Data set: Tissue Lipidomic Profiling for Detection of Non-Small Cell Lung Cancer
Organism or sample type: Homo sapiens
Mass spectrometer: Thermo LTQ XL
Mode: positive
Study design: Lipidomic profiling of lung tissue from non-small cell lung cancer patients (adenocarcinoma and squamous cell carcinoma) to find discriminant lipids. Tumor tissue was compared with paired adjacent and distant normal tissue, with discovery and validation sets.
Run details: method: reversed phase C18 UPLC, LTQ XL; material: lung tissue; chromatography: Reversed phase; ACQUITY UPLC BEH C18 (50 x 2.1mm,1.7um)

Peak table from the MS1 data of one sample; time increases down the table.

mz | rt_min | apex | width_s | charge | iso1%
146.0813 | 4.46 | 4.0e3 | 32 | - | -
384.3353 | 4.46 | 4.0e3 | 38 | - | -
384.3241 | 4.46 | 2.0e3 | 61 | - | -
103.1111 | 4.50 | 5.3e4 | 11 | - | -
61.0642 | 4.54 | 3.6e4 | 83 | - | -
413.2643 | 4.54 | 1.4e4 | 111 | - | -
230.1742 | 4.54 | 1.8e3 | 98 | - | -
79.0747 | 4.61 | 1.1e4 | 56 | - | -
110.0594 | 4.61 | 1.1e4 | 22 | - | -
301.1434 | 4.61 | 6.7e3 | 22 | - | -
197.2057 | 4.61 | 6.2e3 | 19 | - | -
388.3913 | 4.61 | 3.1e3 | 53 | - | -
111.0546 | 4.68 | 2.6e3 | 49 | - | -
412.3762 | 4.68 | 2.3e3 | 88 | - | -
193.9729 | 4.68 | 2.3e3 | 56 | - | -
213.0038 | 4.68 | 2.2e3 | 73 | - | -
201.0097 | 4.68 | 2.1e3 | 30 | - | -
103.1112 | 4.74 | 6.0e4 | 25 | - | -
547.5164 | 4.74 | 7.4e3 | 16 | - | -
101.0705 | 4.74 | 5.2e3 | 76 | - | -
391.2929 | 4.74 | 4.4e3 | 22 | - | -
434.3278 | 4.74 | 3.4e3 | 71 | - | -
429.4024 | 4.74 | 2.4e3 | 56 | - | -
104.0702 | 4.74 | 2.3e3 | 39 | - | -
190.1069 | 4.74 | 1.7e3 | 80 | - | -
414.2669 | 4.81 | 3.8e3 | 50 | - | -
406.3174 | 4.81 | 1.9e3 | 30 | - | -
85.0582 | 4.87 | 3.2e4 | 46 | - | -
407.3309 | 4.87 | 2.8e4 | 41 | 1 | 7
79.9891 | 4.87 | 1.3e4 | 49 | - | -
386.3518 | 4.87 | 6.6e3 | 68 | - | -
384.3391 | 4.87 | 5.9e3 | 26 | - | -
199.1378 | 4.87 | 5.1e3 | 46 | - | -
434.3214 | 4.87 | 3.6e3 | 54 | - | -
393.2972 | 4.87 | 3.3e3 | 20 | - | -
393.2902 | 4.87 | 2.1e3 | 93 | - | -
414.2736 | 4.94 | 4.0e3 | 21 | - | -
406.3203 | 4.94 | 3.1e3 | 12 | - | -
391.2750 | 4.94 | 2.3e3 | 40 | - | -
443.3992 | 4.94 | 2.3e3 | 55 | - | -
104.1062 | 4.94 | 2.2e3 | 91 | - | -
331.3385 | 4.94 | 1.9e3 | 32 | - | -
250.1781 | 4.94 | 1.9e3 | 39 | - | -
428.3820 | 4.94 | 1.8e3 | 59 | - | -
422.3060 | 5.00 | 3.3e3 | 42 | - | -
384.3660 | 5.00 | 2.4e3 | 40 | - | -
239.1484 | 5.00 | 1.9e3 | 91 | - | -
88.0751 | 5.07 | 4.1e4 | 45 | - | -
242.1766 | 5.07 | 8.3e3 | 15 | - | -
273.4902 | 5.07 | 3.8e3 | 33 | - | -
284.2941 | 5.07 | 1.8e3 | 56 | - | -
176.0912 | 5.07 | 1.8e3 | 54 | - | -
280.1649 | 5.11 | 4.7e3 | 75 | - | -
556.5293 | 5.11 | 2.6e3 | 19 | - | -
132.0650 | 5.11 | 1.7e3 | 95 | - | -
149.0222 | 5.15 | 2.2e3 | 38 | - | -
261.9633 | 5.15 | 2.1e3 | 56 | - | -
151.0969 | 5.19 | 3.7e3 | 22 | - | -
391.2950 | 5.19 | 2.5e3 | 37 | - | -
384.3288 | 5.19 | 1.8e3 | 27 | - | -
670.4643 | 5.23 | 7.5e3 | 10 | - | -
412.3820 | 5.23 | 1.9e3 | 80 | - | -
103.1112 | 5.27 | 6.5e4 | 38 | - | -
197.2107 | 5.27 | 6.6e3 | 59 | - | -
199.1320 | 5.27 | 4.3e3 | 22 | - | -
74.0594 | 5.32 | 2.5e4 | 100 | - | -
84.0438 | 5.32 | 8.8e3 | 78 | - | -
220.0385 | 5.32 | 2.5e3 | 86 | - | -
1229.7647 | 5.32 | 1.8e3 | 15 | - | -
56.9456 | 5.36 | 2.2e4 | 10 | - | -
211.0861 | 5.36 | 1.9e3 | 86 | - | -
61.0642 | 5.40 | 4.5e4 | 40 | - | -
174.1290 | 5.40 | 2.5e3 | 219 | - | -
249.1450 | 5.40 | 2.1e3 | 52 | - | -
103.1112 | 5.44 | 7.0e4 | 17 | 1 | 2
79.0206 | 5.44 | 5.7e4 | 45 | - | -
302.1434 | 5.44 | 2.4e3 | 121 | - | -
227.0830 | 5.44 | 2.2e3 | 40 | - | -
356.3183 | 5.44 | 1.8e3 | 45 | - | -
225.1494 | 5.48 | 1.4e4 | 17 | - | -
199.1378 | 5.48 | 4.6e3 | 35 | - | -
538.5243 | 5.48 | 2.7e3 | 12 | - | -
258.1726 | 5.48 | 1.9e3 | 22 | - | -
538.5159 | 5.52 | 3.2e3 | 12 | - | -
413.2691 | 5.56 | 9.7e3 | 56 | - | -
64.0167 | 5.56 | 4.3e3 | 25 | - | -
136.0621 | 5.56 | 3.7e3 | 42 | - | -
138.0559 | 5.56 | 2.4e3 | 61 | - | -
388.3537 | 5.56 | 2.3e3 | 10 | - | -
365.2421 | 5.56 | 2.0e3 | 57 | - | -
432.2419 | 5.56 | 1.8e3 | 50 | - | -
86.0593 | 5.56 | 1.8e3 | 56 | - | -
96.0438 | 5.60 | 8.6e3 | 96 | - | -
209.1548 | 5.60 | 4.0e3 | 12 | - | -
706.7228 | 5.60 | 3.6e3 | 10 | - | -
197.1188 | 5.60 | 1.8e3 | 27 | - | -
195.1371 | 5.60 | 1.7e3 | 102 | - | -
79.0206 | 5.64 | 5.2e4 | 17 | - | -
366.3725 | 5.64 | 2.1e4 | 12 | 1 | 22
340.3557 | 5.64 | 8.0e3 | 15 | 1 | 22
116.0812 | 5.64 | 6.5e3 | 99 | - | -
350.2695 | 5.64 | 2.1e3 | 60 | - | -
302.3077 | 5.64 | 2.0e3 | 50 | - | -
214.0916 | 5.64 | 1.8e3 | 22 | - | -
171.1491 | 5.69 | 5.5e4 | 146 | - | -
301.1402 | 5.69 | 1.7e4 | 115 | 1 | 8
166.0855 | 5.69 | 2.5e3 | 66 | - | -
130.0864 | 5.69 | 2.0e3 | 28 | - | -
96.0468 | 5.69 | 2.0e3 | 28 | - | -
202.1796 | 5.69 | 1.9e3 | 116 | - | -
69.0441 | 5.73 | 2.5e4 | 98 | - | -
72.0550 | 5.73 | 3.1e3 | 25 | - | -
116.0700 | 5.73 | 2.2e3 | 145 | - | -
137.0705 | 5.73 | 1.8e3 | 119 | - | -
103.1112 | 5.77 | 6.7e4 | 20 | - | -
142.9378 | 5.77 | 2.6e3 | 52 | - | -
213.0040 | 5.77 | 1.8e3 | 40 | - | -
126.0543 | 5.81 | 1.9e3 | 156 | - | -
197.2071 | 5.85 | 5.6e3 | 13 | - | -
384.3377 | 5.85 | 4.6e3 | 75 | - | -
121.1200 | 5.85 | 4.0e3 | 17 | - | -
102.0935 | 5.85 | 3.1e3 | 20 | - | -
429.7208 | 5.85 | 2.7e3 | 35 | - | -
234.1331 | 5.85 | 2.1e3 | 65 | - | -
103.1112 | 5.94 | 6.7e4 | 17 | - | -
61.0642 | 5.94 | 4.3e4 | 20 | - | -
60.0438 | 5.94 | 3.6e4 | 45 | - | -
100.0750 | 5.94 | 2.8e3 | 104 | - | -
214.1433 | 5.94 | 2.0e3 | 205 | - | -
197.2094 | 5.98 | 5.6e3 | 13 | - | -
226.1516 | 5.98 | 2.2e3 | 57 | - | -
69.0441 | 6.02 | 2.2e4 | 15 | - | -
227.1653 | 6.02 | 1.2e4 | 30 | - | -
102.1254 | 6.02 | 4.1e3 | 13 | - | -
432.2356 | 6.02 | 2.7e3 | 15 | - | -
391.2920 | 6.02 | 2.6e3 | 22 | - | -
268.1062 | 6.02 | 1.7e3 | 35 | - | -
236.1148 | 6.06 | 2.4e3 | 38 | - | -
128.0699 | 6.06 | 2.3e3 | 153 | - | -
618.7956 | 6.06 | 2.1e3 | 35 | - | -
131.0816 | 6.06 | 2.0e3 | 45 | - | -
966.8662 | 6.06 | 1.9e3 | 35 | - | -
261.9634 | 6.06 | 1.9e3 | 27 | - | -
197.2050 | 6.10 | 5.9e3 | 10 | - | -
118.0605 | 6.10 | 1.8e3 | 67 | - | -
197.1288 | 6.14 | 2.2e4 | 15 | - | -
199.1375 | 6.14 | 4.5e3 | 23 | - | -
121.1196 | 6.14 | 2.6e3 | 25 | - | -
214.0913 | 6.14 | 2.2e3 | 20 | - | -
125.1066 | 6.14 | 1.8e3 | 153 | - | -
526.5169 | 6.19 | 4.4e3 | 15 | - | -
318.2990 | 6.19 | 2.4e3 | 205 | - | -
79.0206 | 6.23 | 5.1e4 | 25 | - | -
413.2693 | 6.23 | 7.5e3 | 47 | - | -
675.5478 | 6.23 | 3.7e3 | 12 | - | -
170.0678 | 6.23 | 2.0e3 | 22 | - | -
202.1434 | 6.23 | 1.7e3 | 27 | - | -
125.9865 | 6.27 | 1.9e3 | 30 | - | -
244.1927 | 6.31 | 5.8e3 | 27 | - | -
101.0703 | 6.31 | 4.6e3 | 115 | - | -
152.0708 | 6.31 | 4.3e3 | 15 | - | -
678.5056 | 6.31 | 4.2e3 | 7 | 1 | 35
205.0878 | 6.31 | 3.8e3 | 15 | - | -
675.5390 | 6.31 | 2.2e3 | 17 | - | -
163.1321 | 6.31 | 2.1e3 | 17 | - | -
174.1117 | 6.31 | 1.9e3 | 85 | - | -
61.0642 | 6.35 | 3.9e4 | 20 | - | -
279.1656 | 6.35 | 2.3e3 | 17 | - | -
280.1660 | 6.35 | 2.2e3 | 32 | - | -
193.9734 | 6.35 | 2.1e3 | 119 | - | -
146.1646 | 6.35 | 1.8e3 | 57 | - | -
168.1239 | 6.39 | 4.2e3 | 22 | - | -
158.9654 | 6.39 | 3.1e3 | 22 | - | -
149.0226 | 6.39 | 2.3e3 | 123 | - | -
104.1064 | 6.39 | 2.1e3 | 81 | - | -
102.0936 | 6.39 | 2.0e3 | 30 | - | -
211.0860 | 6.39 | 1.9e3 | 35 | - | -
356.3171 | 6.39 | 1.8e3 | 17 | - | -
132.1017 | 6.43 | 2.3e4 | 20 | - | -
188.1278 | 6.43 | 2.4e3 | 22 | - | -
452.3814 | 6.48 | 3.9e3 | 99 | - | -
701.5554 | 6.48 | 2.6e3 | 10 | - | -
74.0958 | 6.48 | 2.4e3 | 40 | - | -
701.5654 | 6.48 | 1.7e3 | 13 | - | -
79.0206 | 6.52 | 4.9e4 | 25 | - | -
61.0642 | 6.52 | 3.7e4 | 10 | - | -
236.1147 | 6.52 | 2.1e3 | 54 | - | -
197.2188 | 6.60 | 6.1e3 | 20 | - | -
124.0953 | 6.60 | 4.0e3 | 22 | - | -
452.3886 | 6.60 | 3.4e3 | 67 | - | -
104.0699 | 6.60 | 3.3e3 | 75 | - | -
255.1946 | 6.60 | 2.9e3 | 64 | - | -
138.0558 | 6.60 | 2.6e3 | 25 | - | -
329.2866 | 6.60 | 1.9e3 | 42 | - | -
618.8105 | 6.60 | 1.7e3 | 15 | - | -
131.1173 | 6.60 | 1.7e3 | 72 | - | -
79.0206 | 6.64 | 5.0e4 | 15 | - | -
85.0834 | 6.64 | 1.4e4 | 232 | - | -
754.5341 | 6.64 | 3.2e3 | 17 | - | -
429.7309 | 6.64 | 2.5e3 | 15 | - | -
187.1276 | 6.64 | 2.1e3 | 23 | - | -
181.1331 | 6.64 | 1.9e3 | 97 | - | -
90.9758 | 6.68 | 3.2e3 | 30 | - | -
213.0039 | 6.68 | 2.1e3 | 58 | - | -
1229.8159 | 6.68 | 1.7e3 | 15 | - | -
61.0642 | 6.73 | 4.4e4 | 35 | - | -
199.1386 | 6.77 | 4.5e3 | 77 | - | -
443.3991 | 6.77 | 2.3e3 | 72 | - | -
445.3704 | 6.77 | 2.1e3 | 20 | - | -
234.1329 | 6.77 | 1.8e3 | 77 | - | -
384.3555 | 6.81 | 1.1e4 | 25 | - | -
197.2151 | 6.81 | 8.2e3 | 30 | - | -
704.5197 | 6.81 | 7.3e3 | 12 | 1 | 43
242.1768 | 6.81 | 7.3e3 | 22 | - | -
227.1663 | 6.81 | 6.2e3 | 12 | - | -
542.5104 | 6.81 | 6.2e3 | 12 | 1 | 30
830.5667 | 6.81 | 5.4e3 | 15 | 1 | 62
384.3377 | 6.81 | 4.8e3 | 77 | - | -
160.1802 | 6.81 | 4.6e3 | 39 | - | -
434.3211 | 6.81 | 3.6e3 | 42 | - | -
406.3373 | 6.81 | 2.9e3 | 54 | - | -
888.5709 | 6.81 | 2.3e3 | 10 | - | -
333.1512 | 6.81 | 2.1e3 | 54 | - | -
98.0706 | 6.81 | 1.8e3 | 45 | - | -
105.0417 | 6.85 | 4.4e4 | 15 | - | -
79.9891 | 6.85 | 3.2e4 | 17 | - | -
730.5434 | 6.85 | 8.0e3 | 29 | - | -
386.3577 | 6.85 | 5.4e3 | 12 | - | -
384.3595 | 6.85 | 4.9e3 | 53 | - | -
234.9993 | 6.85 | 4.6e3 | 17 | - | -
428.3885 | 6.85 | 4.5e3 | 25 | - | -
151.0347 | 6.85 | 4.0e3 | 15 | - | -
704.5291 | 6.85 | 3.8e3 | 32 | - | -
542.5194 | 6.85 | 3.6e3 | 12 | - | -
170.0676 | 6.85 | 3.5e3 | 20 | - | -
254.0302 | 6.85 | 3.5e3 | 15 | - | -
384.3640 | 6.85 | 3.1e3 | 42 | - | -
338.3345 | 6.85 | 2.6e3 | 44 | - | -
122.0805 | 6.85 | 2.5e3 | 22 | - | -
142.9384 | 6.85 | 2.0e3 | 44 | - | -
382.3304 | 6.85 | 1.9e3 | 62 | - | -
144.0650 | 6.85 | 1.9e3 | 84 | - | -
235.0020 | 6.85 | 1.9e3 | 22 | - | -
189.3455 | 6.85 | 1.9e3 | 89 | - | -
280.9917 | 6.85 | 1.8e3 | 27 | - | -
130.1220 | 6.85 | 1.8e3 | 59 | - | -
584.5653 | 6.85 | 1.7e3 | 15 | - | -
158.9637 | 6.89 | 4.3e4 | 34 | - | -
88.0751 | 6.89 | 4.0e4 | 72 | - | -
186.0434 | 6.89 | 1.7e4 | 27 | - | -
197.2113 | 6.89 | 8.0e3 | 24 | - | -
392.2906 | 6.89 | 7.6e3 | 124 | 1 | 20
125.9856 | 6.89 | 5.9e3 | 22 | - | -
199.1417 | 6.89 | 5.7e3 | 15 | - | -
80.9472 | 6.89 | 5.4e3 | 12 | - | -
146.0814 | 6.89 | 4.8e3 | 44 | - | -
171.1508 | 6.89 | 4.8e3 | 25 | - | -
189.1015 | 6.89 | 3.8e3 | 20 | - | -
261.9600 | 6.89 | 3.7e3 | 37 | - | -
83.0461 | 6.89 | 3.0e3 | 15 | - | -
220.0385 | 6.89 | 2.4e3 | 30 | - | -
201.0095 | 6.89 | 2.1e3 | 24 | - | -
245.1936 | 6.89 | 2.0e3 | 128 | - | -
114.0914 | 6.89 | 2.0e3 | 25 | - | -
142.9377 | 6.89 | 2.0e3 | 37 | - | -
384.3718 | 6.89 | 2.0e3 | 40 | - | -
172.0629 | 6.89 | 1.8e3 | 17 | - | -
730.5337 | 6.93 | 1.3e4 | 17 | 1 | 43
384.3395 | 6.93 | 4.8e3 | 54 | - | -
698.4961 | 6.93 | 3.9e3 | 17 | - | -
356.3141 | 6.93 | 2.6e3 | 62 | - | -
302.3067 | 6.93 | 2.5e3 | 12 | - | -
184.9851 | 6.93 | 2.4e3 | 42 | - | -
64.0184 | 6.93 | 2.2e3 | 20 | - | -
408.3344 | 6.93 | 2.2e3 | 45 | - | -
434.3285 | 6.93 | 1.7e3 | 52 | - | -
189.3264 | 6.93 | 1.7e3 | 136 | - | -
69.0441 | 6.97 | 3.0e4 | 82 | - | -
780.5498 | 6.97 | 8.3e3 | 20 | 1 | 61
780.5605 | 6.97 | 7.0e3 | 24 | 1 | 41
199.9899 | 6.97 | 5.5e3 | 40 | - | -
72.0802 | 6.97 | 3.9e3 | 17 | - | -
428.3844 | 6.97 | 3.8e3 | 25 | - | -
172.1344 | 6.97 | 2.7e3 | 32 | - | -
429.3902 | 6.97 | 1.8e3 | 20 | - | -
284.2938 | 6.97 | 1.7e3 | 102 | - | -
189.0981 | 6.97 | 1.7e3 | 22 | - | -
369.3502 | 7.01 | 1.5e4 | 17 | - | -
199.1363 | 7.01 | 4.3e3 | 29 | - | -
370.3582 | 7.01 | 3.4e3 | 27 | - | -
434.3262 | 7.01 | 2.5e3 | 49 | - | -
386.3769 | 7.01 | 2.3e3 | 22 | - | -
135.0022 | 7.01 | 2.2e3 | 131 | - | -
282.2814 | 7.01 | 1.9e3 | 17 | - | -
294.9381 | 7.01 | 1.9e3 | 85 | - | -
103.1112 | 7.05 | 6.9e4 | 42 | - | -
406.3195 | 7.05 | 3.4e3 | 12 | - | -
88.0498 | 7.05 | 3.1e3 | 55 | - | -
216.1588 | 7.05 | 2.4e3 | 170 | - | -
254.0330 | 7.05 | 2.3e3 | 65 | - | -
211.1321 | 7.05 | 2.1e3 | 17 | - | -
225.1501 | 7.09 | 6.8e3 | 20 | - | -
273.4902 | 7.09 | 4.1e3 | 95 | - | -
152.0713 | 7.09 | 2.9e3 | 20 | - | -
429.3714 | 7.09 | 2.1e3 | 53 | - | -
143.1173 | 7.09 | 1.9e3 | 174 | - | -
163.1322 | 7.09 | 1.9e3 | 67 | - | -
213.1480 | 7.09 | 1.8e3 | 29 | - | -
260.1850 | 7.09 | 1.7e3 | 62 | - | -
61.0642 | 7.14 | 4.3e4 | 20 | - | -
244.1927 | 7.14 | 6.7e3 | 22 | - | -
369.3553 | 7.14 | 5.3e3 | 24 | - | -
391.2921 | 7.14 | 2.7e3 | 37 | - | -
391.2771 | 7.14 | 1.7e3 | 15 | - | -
60.0602 | 7.18 | 1.2e4 | 10 | - | -
60.0801 | 7.18 | 4.2e3 | 46 | - | -
689.5555 | 7.18 | 3.9e3 | 12 | - | -
214.0913 | 7.18 | 2.3e3 | 38 | - | -
618.8797 | 7.18 | 2.0e3 | 12 | - | -
189.3346 | 7.18 | 1.7e3 | 167 | - | -
197.2141 | 7.22 | 6.8e3 | 34 | - | -
86.0957 | 7.22 | 2.8e3 | 104 | - | -
365.2378 | 7.22 | 1.8e3 | 63 | - | -
172.0962 | 7.22 | 1.7e3 | 96 | - | -
61.0642 | 7.26 | 4.9e4 | 15 | - | -
806.5665 | 7.26 | 1.4e4 | 12 | 1 | 37
199.1336 | 7.26 | 4.4e3 | 25 | - | -
358.3714 | 7.26 | 2.7e3 | 79 | - | -
149.0228 | 7.26 | 2.5e3 | 38 | - | -
202.1795 | 7.26 | 2.1e3 | 50 | - | -
756.5511 | 7.30 | 5.3e3 | 35 | - | -
384.3248 | 7.30 | 1.8e3 | 27 | - | -
338.3306 | 7.34 | 2.3e3 | 55 | - | -
212.1510 | 7.34 | 2.2e3 | 42 | - | -
79.0206 | 7.38 | 5.1e4 | 15 | - | -
116.0812 | 7.38 | 9.2e3 | 51 | - | -
76.0387 | 7.38 | 6.1e3 | 27 | - | -
121.1198 | 7.38 | 3.3e3 | 30 | - | -
118.0603 | 7.38 | 2.6e3 | 27 | - | -
102.0544 | 7.38 | 2.1e3 | 94 | - | -
125.1067 | 7.38 | 1.8e3 | 25 | - | -
328.2875 | 7.42 | 4.9e3 | 47 | - | -
757.5526 | 7.42 | 2.4e3 | 37 | - | -
125.9863 | 7.42 | 2.1e3 | 16 | - | -
132.0649 | 7.42 | 1.9e3 | 87 | - | -
757.5645 | 7.46 | 2.1e3 | 25 | - | -
414.2728 | 7.51 | 1.9e3 | 28 | - | -
117.1017 | 7.51 | 2.8e3 | 6 | - | -
339.3481 | 7.51 | 2.3e3 | 18 | - | -
170.0677 | 7.51 | 2.2e3 | 12 | - | -
783.5712 | 7.53 | 4.6e3 | 8 | - | -
209.1554 | 7.53 | 3.2e3 | 33 | - | -
227.0830 | 7.53 | 2.8e3 | 39 | - | -
116.0699 | 7.53 | 2.5e3 | 20 | - | -
130.1220 | 7.53 | 2.1e3 | 24 | - | -
174.1120 | 7.53 | 2.0e3 | 59 | - | -
60.0438 | 7.55 | 3.8e4 | 95 | - | -
184.1712 | 7.55 | 4.1e3 | 39 | - | -
168.1245 | 7.55 | 2.6e3 | 13 | - | -
966.9924 | 7.55 | 2.1e3 | 6 | - | -
246.2419 | 7.55 | 2.0e3 | 9 | - | -
443.3996 | 7.55 | 1.9e3 | 22 | - | -
281.1646 | 7.55 | 1.8e3 | 6 | - | -
166.0856 | 7.57 | 2.8e3 | 25 | - | -
902.5728 | 7.57 | 2.1e3 | 12 | - | -
228.1591 | 7.57 | 2.1e3 | 8 | - | -
412.3818 | 7.57 | 1.7e3 | 22 | - | -
61.0642 | 7.59 | 5.2e4 | 9 | - | -
782.5673 | 7.59 | 7.1e3 | 14 | - | -
330.3399 | 7.59 | 4.4e3 | 8 | - | -
199.1410 | 7.60 | 4.4e3 | 4 | - | -
384.3600 | 7.60 | 4.0e3 | 15 | - | -
128.0700 | 7.60 | 2.1e3 | 48 | - | -
296.2577 | 7.60 | 1.7e3 | 17 | - | -
103.1112 | 7.62 | 7.6e4 | 8 | - | -
228.1670 | 7.62 | 2.1e3 | 87 | - | -
86.0594 | 7.62 | 1.9e3 | 12 | - | -
294.1535 | 7.64 | 2.1e3 | 24 | - | -
393.2907 | 7.64 | 1.7e3 | 40 | - | -
132.1015 | 7.66 | 2.9e4 | 92 | - | -
242.1772 | 7.66 | 7.9e3 | 12 | - | -
167.0140 | 7.66 | 3.4e3 | 13 | - | -
194.1169 | 7.66 | 3.3e3 | 24 | - | -
429.7879 | 7.66 | 2.7e3 | 12 | - | -
356.3179 | 7.66 | 1.7e3 | 10 | - | -
536.1621 | 7.68 | 1.4e4 | 14 | 1 | 33
101.0705 | 7.68 | 4.8e3 | 11 | - | -
152.0710 | 7.68 | 3.6e3 | 16 | - | -
137.0452 | 7.68 | 2.0e3 | 47 | - | -
408.3350 | 7.68 | 1.9e3 | 33 | - | -
97.0756 | 7.68 | 1.7e3 | 11 | - | -
61.0642 | 7.69 | 5.0e4 | 9 | - | -
391.2916 | 7.69 | 2.9e3 | 5 | - | -
429.4024 | 7.69 | 2.0e3 | 140 | - | -
338.3448 | 7.71 | 9.0e3 | 13 | - | -
537.1610 | 7.71 | 4.4e3 | 16 | - | -
172.1342 | 7.71 | 3.1e3 | 19 | - | -
256.1777 | 7.71 | 2.0e3 | 10 | - | -
174.1290 | 7.71 | 1.8e3 | 8 | - | -
236.1146 | 7.71 | 1.8e3 | 9 | - | -
